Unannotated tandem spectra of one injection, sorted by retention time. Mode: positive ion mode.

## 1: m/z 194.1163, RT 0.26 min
135.043/15
136.045/8
152.975/4
153.947/5
163.020/5
176.104/4
176.997/11
194.115/100

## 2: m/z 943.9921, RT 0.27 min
250.803/8
320.887/10
356.913/10
372.862/6
393.480/11
467.976/13
483.174/6
538.704/8
541.738/7
543.662/6
543.737/8
686.857/6
690.929/15
704.780/6
716.423/6
731.835/7
773.985/8
794.227/8
794.660/6
810.656/7
837.634/7
943.989/100

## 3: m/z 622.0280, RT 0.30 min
167.932/4
185.778/7
227.900/5
227.922/5
248.897/5
289.975/6
292.920/5
355.713/4
371.952/5
373.978/6
403.024/6
413.952/6
415.965/5
422.907/4
424.855/4
477.989/9
490.769/5
516.862/6
539.997/4
562.075/6
602.021/10
622.025/100

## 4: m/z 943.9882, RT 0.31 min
167.038/10
173.059/6
322.877/7
431.903/7
454.690/8
470.726/6
502.762/5
533.628/8
545.968/5
584.838/12
620.875/6
638.862/5
666.654/5
678.134/6
700.672/5
772.046/7
844.583/6
919.892/7
921.980/5
924.513/7
932.448/4
943.994/100

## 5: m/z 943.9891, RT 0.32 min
173.079/7
206.779/7
272.175/7
272.794/4
278.218/10
380.736/4
424.789/4
471.178/5
575.794/5
600.526/5
609.856/4
621.738/6
632.753/7
674.619/5
781.058/6
819.601/7
871.733/3
943.992/100

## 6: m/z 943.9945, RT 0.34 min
223.970/8
300.928/10
353.848/11
394.735/11
425.972/7
466.740/6
548.159/10
564.721/6
583.858/11
613.592/7
685.040/5
758.314/5
765.285/7
773.989/5
813.612/13
823.562/6
943.996/100

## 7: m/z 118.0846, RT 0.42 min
99.043/5
109.017/14
118.086/100

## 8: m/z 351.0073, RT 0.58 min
173.007/8
190.945/7
199.959/10
212.984/7
232.047/9
235.130/14
239.155/11
247.936/15
248.904/8
289.203/7
290.949/100
291.960/26
308.956/8
309.040/8
317.065/6
337.039/15
338.971/7
349.137/6

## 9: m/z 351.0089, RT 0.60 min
151.091/9
186.858/7
195.030/8
204.913/5
228.919/10
232.981/5
233.099/9
247.933/7
249.028/8
290.950/100
291.117/11
292.955/6
295.080/8
300.929/4
308.081/5
308.960/26
315.002/8
335.271/5

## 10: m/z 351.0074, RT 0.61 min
157.050/7
159.012/7
161.058/11
163.037/14
164.037/7
215.020/8
217.920/6
219.020/10
221.155/11
243.056/8
290.948/100
291.956/15
300.081/7
308.965/13
309.963/9
310.992/9
313.094/7
335.269/12
335.298/9
345.059/7
348.977/6
351.009/11

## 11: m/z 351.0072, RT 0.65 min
96.047/11
137.019/8
163.045/8
181.000/8
207.024/13
215.017/6
229.011/8
232.908/8
243.047/7
247.929/6
248.029/7
290.948/100
291.954/5
308.959/9
309.866/4
317.060/6
323.919/7
327.041/6
349.073/5
349.245/5
349.300/7

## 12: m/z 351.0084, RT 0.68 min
135.045/7
152.965/11
163.034/22
163.056/7
166.029/8
203.928/6
207.874/6
209.147/6
209.217/7
228.994/4
231.009/6
245.980/8
249.011/10
288.077/8
290.949/100
313.158/7
316.994/10
322.099/6
330.896/8
336.292/7
351.012/10

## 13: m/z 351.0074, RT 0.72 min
137.018/8
151.092/8
151.112/7
188.952/6
229.060/6
240.055/6
247.930/8
248.993/10
277.050/6
284.839/7
290.890/6
290.949/100
291.862/4
291.952/6
308.947/11
315.075/9
340.853/4
351.007/13

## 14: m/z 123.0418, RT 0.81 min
100.023/8
111.052/12
123.043/100

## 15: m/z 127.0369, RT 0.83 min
84.958/53
108.043/5
109.026/17
127.037/100

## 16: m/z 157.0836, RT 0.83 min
83.008/13
97.988/8
111.080/9
122.028/14
124.971/8
125.001/12
126.039/13
129.070/7
131.042/12
133.062/64
133.978/18
134.066/11
138.996/9
139.015/43
139.076/40
140.080/12
142.984/21
143.981/12
145.073/9
146.057/15
150.971/8
157.082/100

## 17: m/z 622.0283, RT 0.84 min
184.813/6
184.965/4
207.980/5
244.925/5
247.946/5
248.914/5
250.913/6
265.942/7
268.987/4
269.933/5
276.931/6
281.966/5
328.944/4
331.955/13
351.959/7
387.843/4
415.965/9
416.935/5
455.985/8
477.992/7
541.025/6
622.028/100

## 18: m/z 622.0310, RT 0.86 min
167.993/4
212.918/5
227.922/5
232.930/4
240.976/3
245.934/3
266.999/5
269.946/6
321.111/3
349.979/4
351.952/7
398.917/3
413.970/6
415.970/4
441.920/4
451.490/3
461.293/3
466.536/3
540.005/12
542.011/4
558.015/4
622.028/100

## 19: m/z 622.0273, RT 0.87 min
125.038/5
147.081/4
183.956/4
185.945/4
203.980/5
205.947/3
212.921/5
227.988/3
243.936/4
269.942/4
276.910/4
288.955/5
291.951/3
329.954/4
393.973/6
396.854/5
398.963/4
414.959/4
415.968/3
494.000/6
540.003/5
622.027/100

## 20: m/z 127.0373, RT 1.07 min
81.032/14
84.957/27
102.971/11
109.021/16
110.038/8
127.038/100

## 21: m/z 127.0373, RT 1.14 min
84.079/9
84.958/26
102.962/12
109.026/50
110.036/9
114.042/10
127.039/100

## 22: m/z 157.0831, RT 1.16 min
84.088/9
105.066/10
111.078/10
113.023/11
116.069/9
116.977/7
127.107/6
128.948/9
132.966/11
133.072/5
133.978/12
134.981/6
139.018/19
139.109/10
142.983/6
150.993/6
153.045/10
154.966/5
157.084/100

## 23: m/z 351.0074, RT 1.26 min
149.019/10
163.038/8
174.001/6
214.910/10
226.997/9
241.039/9
247.933/6
256.039/9
269.076/12
277.002/11
290.891/6
290.952/100
290.992/5
291.953/12
297.016/7
308.964/6
328.994/9
335.207/7
351.009/9

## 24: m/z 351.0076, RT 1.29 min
166.027/11
175.038/12
175.979/8
185.076/7
190.091/6
223.142/12
225.033/13
247.074/9
247.932/4
275.083/11
290.953/100
291.956/12
293.837/5
308.954/24
323.079/7
331.215/5
333.109/7
348.980/8
349.291/7
351.003/7

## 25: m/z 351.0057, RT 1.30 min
84.046/12
101.059/10
137.023/7
151.097/15
163.036/9
173.011/17
247.936/9
250.960/8
275.927/7
280.059/10
290.945/100
291.950/6
292.236/8
293.903/6
295.024/6
308.959/16
309.965/11
315.225/6
321.126/9
325.097/9
338.380/14
347.068/8

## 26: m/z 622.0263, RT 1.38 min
123.990/6
207.960/4
211.907/4
225.933/5
233.004/5
234.929/5
247.932/5
267.941/5
290.932/8
305.900/5
331.947/4
393.732/4
409.459/5
413.260/5
417.048/4
477.990/13
496.782/5
540.000/7
558.032/4
559.089/5
570.759/6
622.031/100

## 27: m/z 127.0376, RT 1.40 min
84.956/59
85.965/9
99.042/13
104.029/8
108.043/12
108.943/6
109.022/8
127.038/100

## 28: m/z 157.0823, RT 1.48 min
79.020/20
80.025/8
96.014/11
97.067/7
97.098/9
103.054/7
111.078/14
128.067/5
130.083/5
139.073/24
141.088/9
142.980/9
152.994/12
157.081/100

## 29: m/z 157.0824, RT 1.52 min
78.997/12
106.985/4
111.078/20
113.983/9
115.045/7
125.002/11
133.064/28
133.980/13
139.075/30
140.997/7
157.083/100

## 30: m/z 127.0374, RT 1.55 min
81.035/6
84.959/19
109.027/12
120.956/6
127.037/100

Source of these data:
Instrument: maXis
Run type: standard
Material: monactin
Method: maXis
Dataset: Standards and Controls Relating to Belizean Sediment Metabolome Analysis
